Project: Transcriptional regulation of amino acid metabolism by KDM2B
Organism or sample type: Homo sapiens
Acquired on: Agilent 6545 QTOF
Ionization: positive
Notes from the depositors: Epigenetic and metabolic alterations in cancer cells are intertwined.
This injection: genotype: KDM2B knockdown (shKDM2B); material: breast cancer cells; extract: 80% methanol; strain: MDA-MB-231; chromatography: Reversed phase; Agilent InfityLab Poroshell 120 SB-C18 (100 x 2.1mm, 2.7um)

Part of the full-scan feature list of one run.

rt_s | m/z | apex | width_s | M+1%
692 | 842.4423 | 2.7e5 | 8 | -
692 | 842.8432 | 1.8e5 | 6 | -
692 | 846.3674 | 1.7e5 | 8 | -
693 | 155.1063 | 1.2e6 | 7 | 11
693 | 165.0906 | 3.3e5 | 6 | -
693 | 842.6444 | 3.2e5 | 6 | -
693 | 842.2444 | 2.3e5 | 8 | 30
693 | 1052.8007 | 2.0e5 | 8 | -
693 | 1052.5497 | 1.9e5 | 7 | 99
693 | 842.0413 | 1.7e5 | 6 | 77
694 | 137.0957 | 2.1e5 | 20 | -
694 | 946.4886 | 1.8e5 | 4 | 51
695 | 179.0633 | 8.6e5 | 93 | -
697 | 231.1586 | 4.8e5 | 5 | -
697 | 153.1270 | 1.7e5 | 4 | -
697 | 183.1488 | 4.1e5 | 6 | 10
697 | 311.1485 | 2.5e5 | 4 | 14
697 | 276.2163 | 2.3e5 | 4 | -
697 | 144.0653 | 1.9e5 | 17 | -
698 | 369.0787 | 2.7e5 | 6 | 21
702 | 691.3778 | 4.9e5 | 4 | 110
702 | 1036.5640 | 3.1e5 | 4 | 101
703 | 217.1432 | 8.0e5 | 4 | -
703 | 203.1271 | 6.8e5 | 4 | -
703 | 220.1537 | 3.5e5 | 5 | -
703 | 97.1015 | 2.9e5 | 16 | -
703 | 248.1851 | 2.4e5 | 6 | -
704 | 788.1978 | 5.8e5 | 4 | 63
704 | 788.4467 | 5.6e5 | 4 | -
704 | 787.9481 | 3.6e5 | 4 | 46
704 | 630.9614 | 2.2e5 | 4 | -
704 | 630.7592 | 2.1e5 | 5 | -
704 | 153.0906 | 1.7e5 | 8 | -
704 | 375.2429 | 4.6e5 | 5 | 42
705 | 197.1645 | 2.9e5 | 6 | -
705 | 177.0907 | 2.1e5 | 4 | -
705 | 749.4799 | 1.7e5 | 5 | 49
706 | 211.0959 | 2.5e5 | 5 | -
706 | 157.1222 | 1.8e5 | 4 | -
708 | 316.2477 | 2.4e5 | 13 | -
709 | 144.1380 | 4.3e5 | 6 | -
709 | 288.2167 | 2.8e5 | 6 | -
709 | 234.1694 | 2.0e5 | 4 | -
709 | 290.1956 | 2.0e5 | 28 | -
709 | 271.1896 | 2.0e5 | 15 | -
709 | 163.1324 | 1.7e5 | 8 | -
710 | 266.1958 | 3.6e5 | 4 | -
710 | 599.5478 | 2.8e5 | 4 | 38
710 | 143.1065 | 2.8e5 | 6 | -
710 | 169.0857 | 2.3e5 | 46 | -
711 | 157.1334 | 2.1e5 | 21 | -
711 | 241.2269 | 1.9e5 | 4 | -
713 | 917.9526 | 2.5e5 | 5 | -
713 | 917.7019 | 2.3e5 | 5 | 102
714 | 244.1901 | 1.1e6 | 5 | 13
714 | 184.1693 | 4.0e5 | 5 | -
714 | 252.1565 | 3.5e5 | 4 | -
714 | 422.2375 | 2.4e5 | 8 | 18
714 | 226.1797 | 2.3e5 | 5 | -
714 | 317.2427 | 1.8e5 | 4 | -
714 | 229.1428 | 3.4e5 | 7 | -
715 | 288.2163 | 3.0e5 | 3 | -
715 | 837.5299 | 2.5e5 | 4 | 39
715 | 380.2267 | 2.0e5 | 8 | 24
715 | 408.2592 | 1.6e5 | 20 | -
716 | 391.2696 | 1.4e6 | 5 | 22
716 | 374.2434 | 1.1e6 | 5 | 24
716 | 201.1481 | 3.8e5 | 6 | -
716 | 419.7709 | 2.1e5 | 4 | -
716 | 304.2108 | 1.6e5 | 22 | -
716 | 135.0801 | 3.1e5 | 7 | -
717 | 163.0751 | 3.6e5 | 6 | -
717 | 215.1637 | 2.1e5 | 6 | -
718 | 260.1848 | 2.3e5 | 6 | -
719 | 134.9963 | 3.4e5 | 5 | -
720 | 295.1642 | 1.5e6 | 4 | 16
720 | 522.2548 | 2.6e5 | 6 | 26
720 | 340.2223 | 2.2e5 | 4 | -
721 | 331.2044 | 6.0e5 | 6 | -
721 | 483.2202 | 4.8e5 | 4 | 25
721 | 288.1950 | 2.2e5 | 14 | -
723 | 822.8007 | 7.2e5 | 4 | 145
723 | 716.4586 | 4.1e5 | 4 | 41
723 | 191.1063 | 2.7e5 | 4 | -
724 | 135.0802 | 1.1e6 | 6 | -
724 | 107.0494 | 8.7e5 | 4 | -
724 | 158.1538 | 2.5e5 | 3 | -
724 | 259.2378 | 1.8e5 | 6 | -
724 | 214.1799 | 1.1e6 | 5 | 13
725 | 253.1066 | 5.8e5 | 4 | 14
725 | 290.2682 | 2.2e5 | 3 | -
725 | 996.3339 | 1.8e5 | 6 | -
726 | 239.1273 | 5.9e5 | 14 | 16
726 | 284.1849 | 2.7e5 | 8 | -
727 | 186.2212 | 3.3e5 | 4 | -
728 | 197.1645 | 7.5e5 | 6 | 11
728 | 278.1960 | 1.9e5 | 9 | -
728 | 356.2791 | 2.2e5 | 5 | 25
728 | 261.1690 | 1.8e5 | 5 | -
728 | 235.1683 | 1.7e5 | 58 | -
729 | 223.0958 | 1.3e6 | 5 | 11
729 | 306.1904 | 5.8e5 | 5 | 11
729 | 334.2219 | 2.1e5 | 8 | 18
729 | 289.1637 | 1.7e5 | 5 | -
730 | 217.1219 | 3.0e5 | 4 | -
731 | 276.1803 | 1.8e5 | 16 | -
731 | 158.0123 | 9.7e5 | 316 | -
731 | 203.1274 | 6.8e5 | 5 | -
731 | 157.1221 | 5.9e5 | 6 | -
731 | 139.1114 | 5.4e5 | 6 | 12
731 | 855.5333 | 3.0e5 | 4 | 53
731 | 220.1537 | 2.3e5 | 6 | -
731 | 248.1850 | 1.7e5 | 5 | -
732 | 202.2161 | 1.0e6 | 4 | -
733 | 261.2528 | 8.5e5 | 5 | -
733 | 198.1847 | 3.7e5 | 5 | -
733 | 181.1582 | 2.0e5 | 3 | -
734 | 192.1378 | 1.1e6 | 5 | 12
734 | 213.1956 | 7.0e5 | 5 | -
734 | 236.2212 | 7.0e5 | 5 | -
734 | 208.1903 | 3.5e5 | 6 | -
735 | 257.1738 | 4.5e5 | 6 | -
735 | 288.2164 | 3.7e5 | 4 | -
735 | 243.1583 | 3.5e5 | 6 | -
735 | 274.2006 | 3.1e5 | 7 | 15
735 | 260.1847 | 2.3e5 | 6 | -
736 | 183.1488 | 2.8e5 | 4 | -
737 | 384.2951 | 3.4e5 | 11 | 21
737 | 270.2169 | 2.0e5 | 7 | -
738 | 181.0490 | 1.3e6 | 4 | -
738 | 163.0386 | 1.1e6 | 5 | -
738 | 262.2367 | 5.0e5 | 5 | 17
738 | 125.9862 | 4.0e5 | 329 | -
738 | 229.1427 | 1.9e5 | 11 | -
739 | 89.0794 | 2.1e5 | 21 | -
740 | 251.1276 | 1.6e6 | 4 | 15
740 | 233.1168 | 3.6e5 | 5 | -
740 | 296.1853 | 2.0e5 | 5 | -
741 | 419.3147 | 1.2e6 | 37 | -
741 | 234.1693 | 1.0e6 | 5 | -
741 | 245.1737 | 7.5e5 | 5 | -
741 | 217.1431 | 4.3e5 | 5 | -
741 | 231.1585 | 3.9e5 | 5 | -
741 | 318.2996 | 2.0e5 | 3 | -
742 | 718.9053 | 8.4e5 | 5 | 84
742 | 326.1591 | 2.3e5 | 4 | -
743 | 169.1222 | 5.8e5 | 6 | -
743 | 230.1742 | 5.5e5 | 6 | -
743 | 290.1956 | 2.8e5 | 11 | 13
744 | 420.1282 | 5.4e5 | 4 | 21
744 | 182.9849 | 3.4e5 | 370 | -
745 | 304.2108 | 1.8e5 | 37 | -
745 | 257.2217 | 4.5e5 | 4 | -
747 | 520.2649 | 3.6e5 | 11 | 34
748 | 240.1591 | 1.6e6 | 5 | -
748 | 197.1645 | 7.8e5 | 6 | 12
748 | 492.2328 | 5.8e5 | 11 | 30
748 | 384.2483 | 1.8e5 | 4 | 37
748 | 332.2245 | 4.4e5 | 4 | 43
749 | 475.2063 | 1.2e6 | 11 | 27
749 | 229.1792 | 3.8e5 | 6 | -
749 | 260.2214 | 3.4e5 | 6 | 21
749 | 151.1478 | 3.2e5 | 5 | -
749 | 215.1637 | 3.1e5 | 11 | -
749 | 249.1480 | 3.0e5 | 6 | -
751 | 277.2478 | 5.3e5 | 5 | -
751 | 135.0801 | 3.1e5 | 11 | -
752 | 324.1911 | 4.4e5 | 5 | -
752 | 307.1646 | 2.3e5 | 4 | 20
752 | 184.1692 | 2.1e5 | 5 | -
752 | 352.2225 | 1.9e5 | 4 | -
753 | 533.3258 | 6.4e5 | 5 | 33
753 | 228.1955 | 3.2e5 | 5 | -
753 | 200.1641 | 1.9e5 | 5 | -
754 | 270.1695 | 1.6e6 | 4 | 15
754 | 235.1325 | 1.5e6 | 7 | -
754 | 298.2006 | 2.2e5 | 5 | -
755 | 183.1377 | 4.0e5 | 6 | -
755 | 195.1012 | 5.9e5 | 5 | 14
756 | 307.0957 | 1.3e6 | 5 | 20
756 | 436.2535 | 3.2e5 | 5 | 24
757 | 318.2996 | 1.9e5 | 4 | -
757 | 846.7720 | 1.8e5 | 9 | 79
757 | 381.2427 | 1.3e6 | 4 | 40
757 | 441.7979 | 2.9e5 | 5 | 69
757 | 323.1590 | 2.5e5 | 4 | -
757 | 793.5050 | 2.3e5 | 4 | 48
757 | 153.1270 | 2.2e5 | 35 | -
757 | 573.3730 | 1.9e5 | 4 | 31
758 | 430.2601 | 5.1e5 | 4 | 50
758 | 466.2004 | 2.2e5 | 4 | 26
760 | 253.1066 | 2.6e5 | 6 | -
760 | 296.1852 | 7.2e5 | 5 | 15
761 | 265.1033 | 4.4e5 | 6 | -
762 | 134.9963 | 3.7e5 | 8 | -
762 | 249.1479 | 2.4e5 | 7 | -
762 | 89.1158 | 2.0e5 | 11 | -
762 | 185.1533 | 3.5e5 | 12 | -
762 | 225.1955 | 3.3e5 | 4 | -
765 | 197.1645 | 1.1e6 | 6 | 11
